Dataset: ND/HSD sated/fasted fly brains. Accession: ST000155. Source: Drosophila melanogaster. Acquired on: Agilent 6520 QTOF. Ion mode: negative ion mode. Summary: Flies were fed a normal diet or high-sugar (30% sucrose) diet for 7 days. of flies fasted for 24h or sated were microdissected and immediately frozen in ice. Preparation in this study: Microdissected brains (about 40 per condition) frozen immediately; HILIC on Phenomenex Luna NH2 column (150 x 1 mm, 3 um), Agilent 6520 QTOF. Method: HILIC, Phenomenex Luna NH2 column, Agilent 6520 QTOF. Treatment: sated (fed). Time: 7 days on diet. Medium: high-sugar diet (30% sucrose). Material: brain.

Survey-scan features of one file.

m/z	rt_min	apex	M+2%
344.940	12.95	2.4e3	-
411.989	12.95	1.8e3	-
362.897	12.95	1.2e3	-
762.956	12.95	9.6e2	-
392.936	12.96	2.7e3	-
492.902	12.96	1.9e3	-
346.018	12.96	1.6e3	-
422.991	12.96	1.5e3	-
1041.042	12.96	1.5e3	-
652.854	12.96	1.1e3	-
967.999	12.96	8.2e2	-
590.950	12.98	1.9e3	-
444.976	12.98	1.8e3	-
466.952	12.98	1.5e3	-
164.976	12.98	9.9e2	-
738.899	12.98	9.6e2	-
217.004	12.98	7.8e2	-
280.969	13.00	3.2e3	-
340.988	13.00	2.3e3	-
556.933	13.00	1.9e3	-
127.001	13.00	1.6e3	-
143.020	13.00	1.5e3	-
183.005	13.00	1.3e3	-
486.890	13.00	9.6e2	-
378.941	13.00	9.0e2	-
288.970	13.00	8.0e2	-
564.851	13.00	7.7e2	-
614.974	13.01	2.6e3	-
286.896	13.01	1.3e3	-
458.904	13.01	1.3e3	-
516.859	13.01	1.0e3	-
650.876	13.01	9.7e2	-
143.107	13.01	9.7e2	-
428.018	13.01	9.1e2	-
792.860	13.01	7.7e2	-
508.998	13.03	3.1e3	-
402.982	13.03	1.8e3	-
258.984	13.03	1.4e3	-
302.951	13.03	1.3e3	-
444.901	13.03	8.4e2	-
